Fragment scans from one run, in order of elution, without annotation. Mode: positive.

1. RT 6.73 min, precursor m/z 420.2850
100.1108 = 100%
405.9594 = 78%
340.2597 = 65%
156.1015 = 65%
354.2750 = 64%
420.2886 = 49%
368.2909 = 39%
227.1757 = 36%
199.1804 = 35%
406.2941 = 28%
142.0853 = 27%
304.7408 = 26%
241.1913 = 26%
128.1063 = 25%
239.1864 = 22%
112.0861 = 21%
399.9540 = 19%
411.8561 = 19%
326.2443 = 16%
341.2628 = 15%
306.2531 = 13%
355.2780 = 13%

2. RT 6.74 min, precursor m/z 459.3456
326.2439 = 100%
340.2596 = 97%
142.0858 = 86%
100.1109 = 61%
133.0854 = 37%
213.1600 = 36%
114.0905 = 35%
227.1758 = 28%
185.1648 = 28%
403.8093 = 26%
102.0663 = 25%
124.0797 = 24%
354.2744 = 22%
156.1014 = 22%
327.2469 = 19%
283.7174 = 18%
112.0864 = 17%
341.2626 = 16%
255.1707 = 15%
177.1123 = 15%
239.1869 = 15%
457.8275 = 13%

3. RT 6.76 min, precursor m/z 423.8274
100.1107 = 100%
156.1013 = 54%
128.1061 = 37%
354.2749 = 25%
340.2592 = 21%
227.1753 = 11%
199.1804 = 9%
283.2016 = 9%
368.2909 = 8%
241.1914 = 8%
224.1645 = 7%
185.1649 = 7%
213.1598 = 7%
101.1140 = 6%
385.3284 = 6%
304.7408 = 6%
112.0858 = 6%
355.2783 = 5%
157.1049 = 5%
382.3064 = 5%
142.0854 = 4%
258.2285 = 4%

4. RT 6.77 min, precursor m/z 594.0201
133.0853 = 100%
177.1126 = 58%
221.1381 = 39%
155.0984 = 39%
124.0793 = 33%
102.0665 = 26%
243.1501 = 26%
199.1251 = 20%
146.0925 = 17%
326.2453 = 11%
265.1653 = 11%
168.1069 = 10%
144.0759 = 9%
448.8471 = 8%
175.0951 = 8%
450.8213 = 8%
309.1897 = 8%
590.9265 = 8%
166.0906 = 8%
340.2585 = 8%
375.2974 = 7%
426.3408 = 7%

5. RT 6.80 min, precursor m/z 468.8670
100.1107 = 100%
340.2593 = 71%
142.0856 = 56%
326.2440 = 47%
156.1014 = 43%
354.2750 = 38%
213.1595 = 26%
114.0903 = 25%
227.1754 = 23%
128.1061 = 20%
185.1646 = 18%
410.8177 = 17%
269.1858 = 15%
341.2626 = 14%
290.7255 = 13%
210.1490 = 11%
112.0860 = 11%
368.2906 = 11%
347.2675 = 10%
225.1705 = 10%
453.3435 = 9%
411.3192 = 8%

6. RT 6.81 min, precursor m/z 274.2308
129.1015 = 100%
95.0844 = 30%
257.1963 = 19%
109.0997 = 16%
266.2021 = 15%
147.1133 = 14%
169.1585 = 14%
238.2159 = 12%
196.2047 = 10%
97.1015 = 9%
270.2051 = 8%
123.1160 = 8%
121.0992 = 8%
105.0687 = 8%
109.0639 = 7%
135.1160 = 7%
240.1700 = 7%
140.1061 = 7%
126.0904 = 7%
107.0843 = 7%
130.0863 = 6%
133.1004 = 6%

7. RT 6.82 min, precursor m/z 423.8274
100.1108 = 100%
156.1014 = 49%
128.1062 = 32%
354.2751 = 32%
340.2593 = 19%
142.0858 = 14%
227.1755 = 13%
199.1804 = 13%
385.3286 = 11%
114.0901 = 10%
368.2910 = 8%
241.1917 = 8%
283.2016 = 7%
258.2289 = 7%
355.2780 = 6%
185.1650 = 6%
101.1139 = 6%
213.1597 = 6%
313.2602 = 5%
224.1647 = 5%
157.1046 = 4%
341.2629 = 4%

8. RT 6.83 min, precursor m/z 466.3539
100.1108 = 100%
340.2594 = 82%
142.0856 = 67%
326.2438 = 50%
354.2748 = 49%
156.1014 = 47%
227.1755 = 30%
114.0902 = 28%
213.1599 = 28%
410.8179 = 23%
128.1062 = 20%
347.2679 = 20%
185.1647 = 20%
341.2625 = 18%
112.0859 = 18%
269.1856 = 17%
290.7254 = 15%
368.2907 = 12%
283.7173 = 12%
411.3192 = 11%
225.1709 = 11%
210.1488 = 11%

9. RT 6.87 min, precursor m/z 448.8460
448.8494 = 100%
129.1015 = 20%
439.8452 = 18%
100.1109 = 15%
156.1014 = 12%
440.3452 = 9%
257.1977 = 7%
128.1065 = 7%
147.1122 = 6%
213.1597 = 5%
275.2089 = 4%
142.0851 = 4%
130.0847 = 4%
338.3051 = 4%
440.8466 = 4%
354.2751 = 3%
385.2930 = 3%
340.2601 = 3%
114.0898 = 3%
403.3025 = 3%
159.0920 = 3%
322.7456 = 3%

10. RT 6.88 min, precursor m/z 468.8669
100.1108 = 100%
340.2594 = 99%
142.0857 = 78%
326.2438 = 71%
354.2752 = 39%
114.0903 = 36%
156.1015 = 36%
213.1596 = 33%
227.1752 = 32%
347.2676 = 24%
185.1647 = 23%
410.8176 = 22%
341.2622 = 18%
128.1062 = 17%
239.1862 = 16%
269.1861 = 15%
468.8700 = 15%
112.0860 = 14%
327.2472 = 13%
290.7255 = 12%
210.1484 = 12%
199.1805 = 11%

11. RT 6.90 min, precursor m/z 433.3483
100.1108 = 100%
156.1014 = 28%
128.1062 = 19%
354.2747 = 11%
368.2906 = 10%
433.3517 = 8%
101.1139 = 6%
227.1757 = 6%
283.2021 = 5%
199.1807 = 4%
241.1914 = 4%
224.1647 = 4%
213.1962 = 3%
311.7486 = 3%
248.1989 = 3%
385.3286 = 3%

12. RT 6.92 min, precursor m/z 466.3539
340.2594 = 100%
100.1108 = 97%
142.0858 = 79%
326.2437 = 67%
354.2752 = 37%
114.0903 = 36%
213.1597 = 32%
156.1017 = 30%
227.1758 = 28%
341.2636 = 23%
185.1651 = 20%
410.8176 = 19%
347.2673 = 19%
128.1060 = 15%
269.1866 = 15%
112.0858 = 14%
239.1868 = 13%
199.1806 = 12%
327.2470 = 12%
290.7259 = 11%
210.1485 = 11%
255.1704 = 11%

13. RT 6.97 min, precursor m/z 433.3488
100.1108 = 100%
156.1016 = 24%
128.1062 = 17%
354.2751 = 16%
433.3518 = 14%
368.2905 = 10%
227.1756 = 7%
101.1142 = 7%
199.1805 = 6%
385.3283 = 6%
241.1914 = 5%
320.2675 = 4%
213.1961 = 4%
283.2018 = 4%
142.0856 = 4%
355.2783 = 3%
258.2281 = 3%

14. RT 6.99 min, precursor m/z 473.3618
100.1109 = 100%
340.2595 = 60%
156.1015 = 47%
354.2752 = 38%
142.0857 = 25%
128.1062 = 22%
227.1756 = 17%
326.2438 = 17%
213.1600 = 16%
417.8250 = 15%
341.2627 = 12%
114.0903 = 11%
368.2912 = 11%
185.1652 = 11%
269.1862 = 11%
199.1804 = 10%
112.0859 = 10%
297.7336 = 9%
283.2018 = 8%
210.1487 = 8%
241.1915 = 8%
239.1871 = 8%

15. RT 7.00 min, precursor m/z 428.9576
100.1108 = 100%
354.2750 = 68%
156.1013 = 36%
199.1806 = 19%
227.1754 = 18%
128.1061 = 16%
368.2906 = 16%
414.2975 = 15%
320.2678 = 14%
385.3294 = 13%
241.1915 = 9%
355.2784 = 9%
428.9597 = 8%
283.2018 = 8%
422.3562 = 8%
382.3063 = 5%
258.2289 = 5%
422.8590 = 5%
313.2608 = 4%
101.1139 = 4%
414.9673 = 4%
213.1965 = 4%

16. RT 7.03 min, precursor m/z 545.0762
312.2282 = 100%
425.3120 = 32%
133.0853 = 15%
313.2311 = 15%
177.1122 = 10%
102.0659 = 8%
426.3149 = 7%
124.0794 = 7%
199.1441 = 7%
146.0925 = 6%
155.0979 = 6%
221.1391 = 4%
488.3395 = 3%
487.8374 = 3%

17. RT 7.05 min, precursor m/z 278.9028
220.0882 = 100%
205.1011 = 20%
235.1113 = 18%
221.0920 = 16%
129.1020 = 12%
192.0933 = 11%
263.1067 = 6%
120.0800 = 4%
203.0854 = 4%
95.0837 = 4%
243.1811 = 3%
204.0903 = 3%
231.0814 = 3%
166.0860 = 3%

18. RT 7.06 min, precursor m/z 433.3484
100.1108 = 100%
354.2751 = 66%
156.1015 = 58%
128.1062 = 40%
433.3524 = 23%
199.1806 = 23%
227.1756 = 20%
385.3286 = 14%
355.2789 = 12%
320.2682 = 11%
283.2020 = 11%
258.2285 = 8%
241.1919 = 7%
101.1139 = 7%
157.1052 = 6%
368.2913 = 5%
382.3065 = 5%
224.1646 = 5%
320.7696 = 4%
386.3319 = 4%
141.1128 = 3%
114.0903 = 3%

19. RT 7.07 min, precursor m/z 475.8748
100.1108 = 100%
340.2597 = 81%
354.2752 = 52%
142.0856 = 46%
156.1013 = 37%
326.2439 = 28%
227.1755 = 24%
114.0905 = 21%
128.1062 = 19%
213.1597 = 19%
341.2630 = 15%
185.1650 = 13%
417.8251 = 12%
475.8779 = 12%
199.1807 = 12%
269.1862 = 11%
368.2904 = 10%
133.0853 = 9%
355.2785 = 9%
241.1913 = 8%
101.1140 = 7%
239.1868 = 7%

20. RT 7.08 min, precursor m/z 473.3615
100.1109 = 100%
340.2596 = 74%
354.2755 = 52%
142.0857 = 44%
156.1013 = 37%
326.2441 = 24%
227.1757 = 23%
114.0903 = 21%
128.1063 = 19%
213.1600 = 15%
199.1804 = 13%
269.1859 = 13%
341.2624 = 13%
417.8254 = 13%
185.1649 = 12%
368.2906 = 9%
239.1861 = 8%
133.0853 = 8%
290.7254 = 8%
355.2783 = 8%
241.1912 = 7%
112.0860 = 7%

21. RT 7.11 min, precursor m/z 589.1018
133.0854 = 100%
177.1123 = 68%
124.0796 = 46%
102.0661 = 38%
155.0985 = 32%
146.0927 = 31%
221.1389 = 30%
199.1251 = 29%
265.1653 = 16%
243.1521 = 15%
168.1066 = 14%
166.0900 = 10%
117.0905 = 9%
131.0690 = 9%
190.1201 = 8%
134.0888 = 7%
188.1038 = 7%
309.1909 = 7%
232.1298 = 7%
144.0761 = 6%
175.0965 = 5%
353.2155 = 5%

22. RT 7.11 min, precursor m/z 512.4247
133.0851 = 100%
100.1109 = 78%
142.0854 = 73%
114.0904 = 60%
102.0663 = 55%
144.0753 = 47%
129.1017 = 47%
124.0799 = 39%
340.2603 = 37%
326.2448 = 34%
166.0899 = 27%
177.1125 = 27%
354.2751 = 24%
128.1061 = 23%
146.0933 = 22%
156.1012 = 18%
213.1599 = 18%
210.1486 = 17%
188.1035 = 17%
112.0858 = 16%
227.1762 = 15%
185.1645 = 15%

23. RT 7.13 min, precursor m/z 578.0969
133.0852 = 100%
177.1123 = 56%
124.0801 = 46%
102.0662 = 41%
221.1390 = 35%
575.4496 = 35%
455.3224 = 35%
574.9462 = 30%
324.2281 = 29%
342.2381 = 28%
155.0984 = 24%
146.0924 = 24%
166.0901 = 20%
310.2138 = 19%
328.2224 = 18%
265.1646 = 17%
199.1246 = 17%
144.0764 = 13%
100.1115 = 11%
456.3264 = 11%
168.1065 = 11%
496.3537 = 10%

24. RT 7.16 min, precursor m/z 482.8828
100.1107 = 100%
340.2594 = 49%
156.1014 = 45%
354.2749 = 38%
128.1061 = 22%
227.1753 = 14%
424.8329 = 12%
368.2912 = 12%
361.2830 = 12%
142.0857 = 12%
199.1804 = 11%
283.2020 = 10%
482.8855 = 10%
341.2628 = 9%
213.1603 = 9%
241.1912 = 8%
224.1645 = 8%
297.7332 = 8%
112.0859 = 8%
239.1867 = 8%
382.3069 = 7%
355.2784 = 7%

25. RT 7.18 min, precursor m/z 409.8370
400.8353 = 100%
409.8408 = 78%
205.0972 = 65%
392.3219 = 58%
401.3364 = 52%
392.8237 = 32%
401.8377 = 23%
177.1026 = 17%
298.7901 = 10%
123.1162 = 9%
129.1022 = 9%
393.3250 = 9%
206.0997 = 8%
109.1008 = 8%
391.8290 = 7%
383.8126 = 4%
299.2908 = 4%
95.0848 = 4%
149.1058 = 4%
383.3142 = 4%
179.1164 = 3%
223.1053 = 3%

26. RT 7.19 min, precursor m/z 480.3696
100.1108 = 100%
354.2750 = 45%
156.1012 = 44%
340.2596 = 39%
128.1062 = 20%
361.2828 = 18%
227.1756 = 15%
142.0856 = 15%
368.2903 = 14%
424.8329 = 13%
112.0859 = 11%
283.2015 = 10%
199.1806 = 10%
297.7337 = 10%
239.1871 = 9%
355.2787 = 9%
114.0903 = 8%
213.1598 = 8%
326.2443 = 8%
241.1917 = 8%
341.2627 = 7%
269.1861 = 7%

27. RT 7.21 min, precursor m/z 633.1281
133.0852 = 100%
177.1122 = 81%
124.0798 = 52%
155.0977 = 37%
221.1380 = 35%
102.0670 = 30%
146.0933 = 30%
390.2399 = 27%
326.2440 = 25%
199.1245 = 24%
227.1754 = 23%
243.1527 = 19%
168.1069 = 17%
265.1634 = 16%
279.8378 = 16%
408.2493 = 13%
190.1197 = 13%
144.0759 = 10%
277.1544 = 9%
131.0685 = 9%
166.0903 = 8%
175.0962 = 8%

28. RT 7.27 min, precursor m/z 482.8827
100.1108 = 100%
340.2595 = 60%
354.2745 = 51%
156.1015 = 36%
142.0854 = 26%
128.1064 = 21%
227.1755 = 20%
199.1805 = 15%
482.8866 = 14%
114.0903 = 12%
368.2908 = 11%
341.2632 = 11%
355.2784 = 10%
213.1593 = 9%
241.1910 = 9%
326.2433 = 8%
269.1863 = 7%
283.2015 = 7%
185.1647 = 7%
369.8023 = 6%
101.1135 = 6%
424.8320 = 6%

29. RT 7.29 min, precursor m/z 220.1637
191.0858 = 100%
192.0928 = 35%
185.1662 = 26%
105.0683 = 23%
122.0592 = 17%
118.9218 = 16%
150.1288 = 14%
134.9780 = 13%
136.1103 = 11%
97.0526 = 10%
182.1185 = 10%
154.1257 = 10%
170.0932 = 10%
162.9457 = 9%
114.0899 = 9%
119.0017 = 9%
147.0320 = 9%
146.0611 = 9%
178.9455 = 9%
122.0958 = 8%
109.0127 = 8%
129.0978 = 8%

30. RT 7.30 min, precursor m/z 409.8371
225.1235 = 100%
400.8347 = 52%
205.0972 = 50%
409.8408 = 34%
401.3344 = 25%
183.1125 = 24%
139.0860 = 22%
129.1014 = 21%
392.3215 = 17%
298.7896 = 16%
401.8386 = 15%
399.8264 = 14%
181.0963 = 14%
393.3291 = 10%
226.1271 = 10%
100.1115 = 10%
392.8220 = 10%
95.0835 = 9%
124.0758 = 9%
299.2910 = 9%
207.1115 = 9%
400.3314 = 8%

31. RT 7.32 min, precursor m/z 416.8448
407.8436 = 100%
416.8481 = 70%
219.1129 = 68%
408.3439 = 61%
399.3290 = 54%
399.8312 = 27%
387.8269 = 26%
191.1185 = 19%
408.8453 = 17%
409.8418 = 14%
388.3285 = 13%
123.1163 = 11%
379.3161 = 9%
220.1144 = 9%
398.8380 = 9%
298.7907 = 7%
414.3574 = 7%
379.8181 = 7%
129.1018 = 7%
400.3295 = 7%
378.8226 = 6%
95.0838 = 6%

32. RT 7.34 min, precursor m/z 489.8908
100.1109 = 100%
354.2749 = 56%
156.1014 = 44%
128.1062 = 22%
368.2910 = 19%
283.2017 = 12%
227.1758 = 11%
304.7414 = 11%
241.1914 = 11%
340.2590 = 11%
382.3061 = 10%
199.1806 = 10%
431.8401 = 9%
224.1646 = 9%
355.2781 = 9%
239.1863 = 8%
112.0860 = 8%
489.8936 = 7%
101.1139 = 7%
368.7930 = 5%
432.3425 = 5%
481.3749 = 5%

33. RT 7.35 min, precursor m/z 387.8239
387.8273 = 100%
379.3147 = 45%
151.0859 = 36%
370.3082 = 31%
378.8219 = 23%
379.8162 = 20%
370.8101 = 16%
179.0814 = 10%
196.1079 = 10%
208.1081 = 7%
95.0842 = 7%
380.3173 = 6%
197.0926 = 6%
109.1007 = 5%
371.3111 = 5%
97.0999 = 4%
298.7893 = 3%
281.2712 = 3%
152.0889 = 3%
135.1161 = 3%
129.1019 = 3%
123.1159 = 3%

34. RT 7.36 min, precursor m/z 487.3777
100.1108 = 100%
354.2748 = 45%
156.1014 = 41%
340.2595 = 21%
368.2908 = 21%
128.1063 = 20%
283.2015 = 11%
227.1755 = 11%
431.8410 = 10%
241.1912 = 9%
304.7412 = 9%
224.1646 = 9%
199.1806 = 8%
382.3066 = 8%
355.2781 = 8%
239.1867 = 7%
101.1142 = 6%
112.0859 = 6%
368.7932 = 6%
481.3751 = 6%
341.2632 = 5%
213.1602 = 5%

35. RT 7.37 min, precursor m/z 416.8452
407.8430 = 100%
416.8481 = 81%
219.1130 = 71%
408.3436 = 58%
399.3302 = 32%
191.1180 = 19%
399.8315 = 16%
408.8447 = 15%
387.8276 = 12%
298.7893 = 11%
220.1163 = 11%
390.8185 = 9%
95.0842 = 6%
109.0998 = 6%
398.8362 = 6%
388.3290 = 6%
381.8116 = 6%
318.7411 = 5%
327.7450 = 5%
391.3176 = 5%
390.3262 = 4%
400.3317 = 4%

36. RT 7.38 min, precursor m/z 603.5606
133.0853 = 100%
177.1122 = 66%
124.0801 = 50%
102.0665 = 40%
221.1384 = 39%
146.0933 = 36%
155.0984 = 33%
166.0899 = 21%
199.1247 = 20%
243.1518 = 16%
168.1062 = 15%
188.1028 = 14%
265.1644 = 14%
144.0761 = 13%
210.1159 = 13%
117.0897 = 10%
232.1298 = 9%
190.1205 = 9%
254.1417 = 8%
306.7371 = 8%
131.0694 = 7%
309.1914 = 6%

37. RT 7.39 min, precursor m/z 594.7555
358.2158 = 100%
133.0851 = 86%
177.1123 = 55%
124.0797 = 48%
102.0663 = 36%
471.2996 = 31%
221.1387 = 30%
146.0929 = 28%
155.0984 = 27%
359.2182 = 26%
199.1258 = 19%
243.1513 = 15%
245.1324 = 13%
265.1646 = 13%
166.0902 = 12%
168.1068 = 11%
188.1029 = 10%
472.3039 = 9%
144.0767 = 9%
117.0899 = 8%
210.1163 = 7%
360.2153 = 6%

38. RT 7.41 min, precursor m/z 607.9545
133.0851 = 100%
177.1123 = 64%
124.0797 = 47%
102.0662 = 44%
159.0915 = 43%
155.0986 = 39%
340.2601 = 38%
146.0933 = 38%
221.1382 = 31%
199.1252 = 25%
388.1664 = 20%
168.1074 = 14%
265.1647 = 13%
243.1513 = 12%
166.0897 = 11%
453.3427 = 11%
144.0772 = 11%
188.1037 = 10%
190.1199 = 10%
312.1340 = 10%
302.1498 = 9%
373.1651 = 9%

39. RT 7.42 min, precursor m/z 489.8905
100.1108 = 100%
354.2749 = 58%
156.1014 = 36%
340.2596 = 34%
128.1062 = 18%
368.2905 = 17%
227.1754 = 17%
489.8936 = 14%
199.1801 = 12%
355.2786 = 9%
283.2014 = 9%
142.0854 = 8%
376.8100 = 7%
101.1143 = 7%
241.1912 = 6%
341.2629 = 6%
382.3062 = 5%
114.0903 = 5%
224.1647 = 4%
431.8412 = 4%
269.1863 = 4%
481.3746 = 3%

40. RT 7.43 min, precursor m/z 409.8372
409.8403 = 100%
400.8354 = 98%
205.0971 = 76%
392.3222 = 75%
401.3356 = 56%
392.8229 = 37%
406.6976 = 31%
177.1027 = 20%
407.1979 = 20%
130.0641 = 16%
225.1237 = 15%
401.8365 = 14%
350.1557 = 12%
393.3241 = 12%
298.7910 = 10%
383.3157 = 9%
95.0841 = 9%
206.1010 = 9%
383.8155 = 7%
109.0996 = 6%
223.1080 = 6%
335.1371 = 6%

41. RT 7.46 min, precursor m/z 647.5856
133.0855 = 100%
177.1122 = 69%
124.0802 = 42%
102.0667 = 39%
146.0935 = 31%
221.1389 = 31%
155.0986 = 30%
298.2117 = 27%
168.1067 = 21%
166.0902 = 20%
199.1255 = 20%
243.1511 = 19%
144.0766 = 18%
188.1034 = 15%
411.2981 = 15%
265.1656 = 13%
190.1206 = 11%
232.1299 = 11%
117.0897 = 11%
309.1915 = 9%
312.2287 = 9%
210.1166 = 8%

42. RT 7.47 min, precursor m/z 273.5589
105.0687 = 100%
95.0840 = 25%
148.0748 = 23%
122.0954 = 19%
205.0968 = 18%
270.1511 = 17%
183.1134 = 17%
109.1005 = 15%
219.1138 = 14%
177.1030 = 14%
139.0860 = 12%
121.0639 = 12%
106.0718 = 11%
191.1175 = 9%
224.1422 = 9%
165.1033 = 8%
103.0528 = 8%
120.0798 = 8%
124.0750 = 8%
271.1532 = 8%
135.1160 = 7%
97.1000 = 7%

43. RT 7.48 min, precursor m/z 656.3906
133.0850 = 100%
177.1121 = 54%
124.0800 = 45%
102.0662 = 35%
326.2437 = 35%
439.3274 = 35%
146.0929 = 31%
221.1387 = 30%
199.1249 = 22%
155.0982 = 18%
168.1073 = 15%
265.1651 = 14%
166.0898 = 14%
144.0762 = 13%
188.1033 = 12%
117.0902 = 11%
243.1515 = 10%
210.1162 = 9%
190.1197 = 9%
440.3314 = 9%
232.1286 = 8%
134.0882 = 7%

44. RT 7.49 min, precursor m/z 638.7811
133.0854 = 100%
177.1115 = 63%
124.0797 = 57%
102.0661 = 53%
146.0930 = 34%
155.0981 = 33%
221.1380 = 28%
168.1068 = 23%
199.1255 = 23%
243.1509 = 18%
265.1648 = 16%
166.0898 = 11%
210.1169 = 8%
309.1913 = 8%
190.1196 = 8%
354.2744 = 8%
413.1824 = 8%
530.2615 = 7%
117.0901 = 7%
212.1332 = 7%
144.0757 = 7%
512.2501 = 7%

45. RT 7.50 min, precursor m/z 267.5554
105.0686 = 100%
165.1024 = 50%
95.0840 = 23%
122.0957 = 23%
148.0746 = 22%
121.0639 = 11%
210.1236 = 9%
106.0722 = 9%
120.0797 = 9%
166.1062 = 8%
193.0968 = 8%
224.1441 = 7%
252.1385 = 6%
121.1016 = 5%
109.1003 = 4%
103.0529 = 4%
97.0998 = 4%
251.2020 = 4%
123.1164 = 4%
222.1239 = 3%
129.1023 = 3%
135.1155 = 3%

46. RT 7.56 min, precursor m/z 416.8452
416.8488 = 100%
407.8429 = 94%
219.1128 = 65%
408.3440 = 59%
399.3301 = 59%
399.8313 = 36%
191.1175 = 20%
408.8433 = 16%
390.3240 = 15%
390.8239 = 9%
400.3321 = 8%
220.1165 = 7%
239.1387 = 7%
409.3451 = 6%
387.8251 = 6%
95.0843 = 6%
97.1000 = 6%
298.7901 = 5%
109.0997 = 5%
123.1157 = 5%
236.1402 = 4%
381.8115 = 4%

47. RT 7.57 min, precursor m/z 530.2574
100.1111 = 100%
133.0854 = 81%
102.0666 = 69%
124.0797 = 62%
142.0854 = 43%
156.1016 = 32%
114.0904 = 28%
128.1065 = 26%
340.2586 = 24%
354.2762 = 24%
177.1120 = 23%
146.0930 = 22%
155.0988 = 17%
227.1752 = 14%
213.1605 = 14%
185.1647 = 11%
210.1488 = 10%
129.1014 = 10%
326.2434 = 10%
269.1874 = 10%
199.1812 = 9%
111.0722 = 7%

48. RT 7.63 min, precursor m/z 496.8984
100.1109 = 100%
354.2751 = 59%
156.1013 = 34%
368.2903 = 22%
493.3459 = 20%
128.1061 = 17%
496.9023 = 13%
227.1756 = 11%
355.2780 = 11%
199.1804 = 10%
241.1909 = 9%
283.2021 = 8%
147.1124 = 7%
494.3482 = 6%
224.1640 = 5%
383.8178 = 5%
369.2935 = 5%
101.1144 = 5%
213.1960 = 4%
102.0660 = 4%
382.3064 = 4%
319.2445 = 4%

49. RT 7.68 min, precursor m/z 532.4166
340.2594 = 100%
133.0854 = 78%
100.1106 = 54%
124.0798 = 49%
102.0664 = 45%
354.2755 = 40%
142.0855 = 38%
326.2430 = 38%
146.0930 = 35%
177.1121 = 30%
227.1757 = 22%
341.2632 = 20%
155.0989 = 19%
156.1016 = 18%
213.1598 = 17%
467.3585 = 17%
199.1247 = 13%
114.0905 = 12%
410.8182 = 12%
199.1794 = 11%
481.3739 = 10%
168.1068 = 10%

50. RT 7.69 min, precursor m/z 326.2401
298.1312 = 100%
238.1110 = 61%
268.1212 = 53%
185.1647 = 34%
245.1189 = 25%
114.0903 = 24%
259.1158 = 21%
208.1002 = 20%
100.0749 = 19%
215.1077 = 18%
275.1295 = 17%
229.1052 = 16%
289.1261 = 14%
129.1018 = 14%
213.1601 = 14%
209.1066 = 13%
239.1156 = 13%
257.1183 = 11%
269.1240 = 10%
216.1137 = 10%
299.1352 = 9%
258.1252 = 9%

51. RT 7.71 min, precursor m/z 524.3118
147.1120 = 100%
246.1852 = 92%
524.3157 = 90%
133.0854 = 67%
102.0665 = 60%
130.0853 = 55%
124.0799 = 46%
104.0517 = 41%
129.1012 = 33%
146.0933 = 24%
177.1131 = 22%
247.1881 = 15%
144.0762 = 14%
211.1482 = 13%
155.0987 = 12%
229.1591 = 12%
302.2101 = 12%
278.1540 = 11%
168.1067 = 9%
131.0855 = 8%
166.0909 = 7%
148.1153 = 6%

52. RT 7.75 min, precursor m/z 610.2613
133.0854 = 100%
142.0860 = 84%
102.0665 = 75%
114.0904 = 61%
124.0800 = 59%
372.2318 = 45%
177.1123 = 33%
146.0931 = 26%
255.1700 = 19%
100.1112 = 18%
159.0921 = 18%
155.0991 = 15%
144.0762 = 15%
118.0679 = 14%
373.2338 = 12%
166.0895 = 12%
485.3136 = 11%
259.1482 = 11%
168.1066 = 10%
117.0902 = 10%
221.1380 = 9%
131.0700 = 9%

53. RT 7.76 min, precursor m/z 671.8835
133.0852 = 100%
177.1124 = 51%
124.0798 = 47%
102.0663 = 43%
439.3277 = 34%
326.2444 = 34%
146.0934 = 33%
155.0988 = 18%
221.1388 = 17%
144.0764 = 17%
166.0900 = 14%
168.1071 = 14%
117.0898 = 13%
199.1249 = 13%
188.1031 = 13%
340.2596 = 12%
440.3318 = 11%
190.1201 = 10%
210.1162 = 8%
453.3430 = 8%
243.1523 = 8%
327.2470 = 7%

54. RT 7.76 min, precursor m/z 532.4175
133.0852 = 100%
102.0663 = 75%
124.0798 = 62%
177.1120 = 48%
146.0934 = 45%
155.0982 = 29%
340.2601 = 20%
100.1107 = 18%
221.1387 = 18%
168.1065 = 15%
144.0765 = 13%
354.2750 = 11%
142.0861 = 11%
199.1253 = 9%
166.0903 = 9%
156.1008 = 7%
117.0901 = 7%
134.0892 = 7%
265.1639 = 6%
326.2425 = 6%
481.3765 = 6%
188.1043 = 5%

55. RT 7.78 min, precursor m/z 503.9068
100.1108 = 100%
368.2910 = 63%
501.3644 = 42%
156.1015 = 28%
503.9106 = 17%
128.1061 = 16%
241.1917 = 16%
502.3684 = 13%
213.1964 = 12%
369.2943 = 12%
147.1129 = 12%
283.2020 = 9%
244.2265 = 8%
133.0852 = 8%
383.8183 = 8%
101.1139 = 7%
382.3064 = 5%
226.2170 = 4%
177.1119 = 4%
224.1639 = 4%
102.0665 = 4%
355.2594 = 4%

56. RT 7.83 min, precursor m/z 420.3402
411.3399 = 100%
411.8418 = 48%
389.3270 = 31%
389.8277 = 14%
412.3434 = 14%
95.0845 = 7%
123.1160 = 7%
374.8138 = 6%
402.8277 = 6%
380.8138 = 5%
109.0999 = 5%
393.8213 = 4%
390.3307 = 4%
352.3037 = 4%
126.0908 = 4%
375.3149 = 4%
371.8089 = 3%

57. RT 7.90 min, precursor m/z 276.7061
220.0883 = 100%
150.1290 = 57%
185.1650 = 34%
114.0904 = 34%
213.1594 = 26%
192.0940 = 26%
235.1115 = 16%
205.1013 = 15%
196.1330 = 15%
203.0853 = 12%
142.0859 = 9%
182.1175 = 7%
129.1012 = 6%
206.1719 = 6%
221.0931 = 5%
274.1853 = 5%
191.0846 = 5%
204.0932 = 5%
100.0734 = 5%
154.1234 = 5%
214.1629 = 5%
95.0836 = 4%

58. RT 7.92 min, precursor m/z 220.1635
191.0859 = 100%
105.0684 = 50%
192.0923 = 40%
122.0958 = 36%
134.9564 = 35%
203.0865 = 35%
103.0527 = 31%
185.1650 = 31%
115.0539 = 25%
146.0622 = 24%
218.0742 = 22%
193.1031 = 22%
202.0809 = 20%
142.1213 = 16%
158.0370 = 16%
165.0761 = 16%
157.0112 = 16%
113.9769 = 15%
198.2166 = 15%
153.1284 = 14%
204.0936 = 14%
132.0383 = 14%

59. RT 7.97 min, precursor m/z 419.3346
410.3322 = 100%
410.8339 = 52%
388.3187 = 18%
411.3365 = 18%
388.8212 = 10%
401.8199 = 8%
419.3377 = 7%
95.0842 = 7%
411.8393 = 6%
126.0907 = 5%
109.1001 = 5%
373.8060 = 5%
392.8140 = 4%
402.3213 = 4%
370.8011 = 4%
389.3242 = 4%
123.1162 = 3%
109.0638 = 3%

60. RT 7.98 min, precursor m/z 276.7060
220.0885 = 100%
192.0930 = 26%
150.1289 = 15%
203.0850 = 14%
205.1015 = 11%
235.1116 = 11%
213.1610 = 11%
114.0908 = 9%
185.1655 = 9%
191.0846 = 5%
196.1327 = 5%
204.0935 = 4%
202.0792 = 3%

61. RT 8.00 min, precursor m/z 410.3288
166.0536 = 100%
348.2171 = 64%
330.2066 = 49%
394.2040 = 19%
403.3407 = 15%
144.0639 = 13%
149.0248 = 11%
298.2740 = 11%
297.2653 = 10%
349.2195 = 9%
331.2089 = 8%
192.0326 = 7%
129.1026 = 7%
284.2026 = 6%
407.7959 = 6%
403.8351 = 6%
302.2106 = 6%
95.0832 = 6%
109.0995 = 5%
326.2435 = 5%
100.0371 = 5%
190.0520 = 5%

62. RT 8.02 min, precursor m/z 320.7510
245.0787 = 100%
129.1017 = 27%
246.0825 = 18%
320.7532 = 11%
95.0846 = 10%
312.2513 = 7%
109.0986 = 7%
130.0849 = 6%
162.9724 = 6%
275.2076 = 6%
147.1122 = 5%
101.1064 = 4%
100.1101 = 4%
152.9463 = 4%
177.0506 = 4%
107.0838 = 3%
244.0774 = 3%
112.0737 = 3%
184.2055 = 3%
149.0242 = 3%
175.1456 = 3%

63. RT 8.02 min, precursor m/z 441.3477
433.3528 = 100%
216.2321 = 74%
432.3456 = 71%
433.8540 = 59%
198.2215 = 47%
424.3476 = 46%
432.8475 = 36%
424.8481 = 30%
439.3264 = 22%
423.3414 = 21%
365.3102 = 21%
373.8230 = 18%
326.2441 = 18%
434.3555 = 17%
441.3514 = 17%
199.2251 = 14%
100.1106 = 14%
373.3147 = 14%
196.1319 = 13%
217.2345 = 11%
374.3195 = 11%
402.3330 = 11%

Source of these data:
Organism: Photorhabdus or Xenorhabdus
Acquired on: impact
Preparation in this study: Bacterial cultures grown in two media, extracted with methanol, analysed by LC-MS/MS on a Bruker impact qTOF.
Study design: A screen of 114 Photorhabdus and Xenorhabdus strains from Thailand, each extracted with methanol after growth in two different media. The aim is to profile the secondary metabolites of the strains.
Sample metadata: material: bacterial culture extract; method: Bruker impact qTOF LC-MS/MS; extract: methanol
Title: PhotoXeno Thai screen
Tags: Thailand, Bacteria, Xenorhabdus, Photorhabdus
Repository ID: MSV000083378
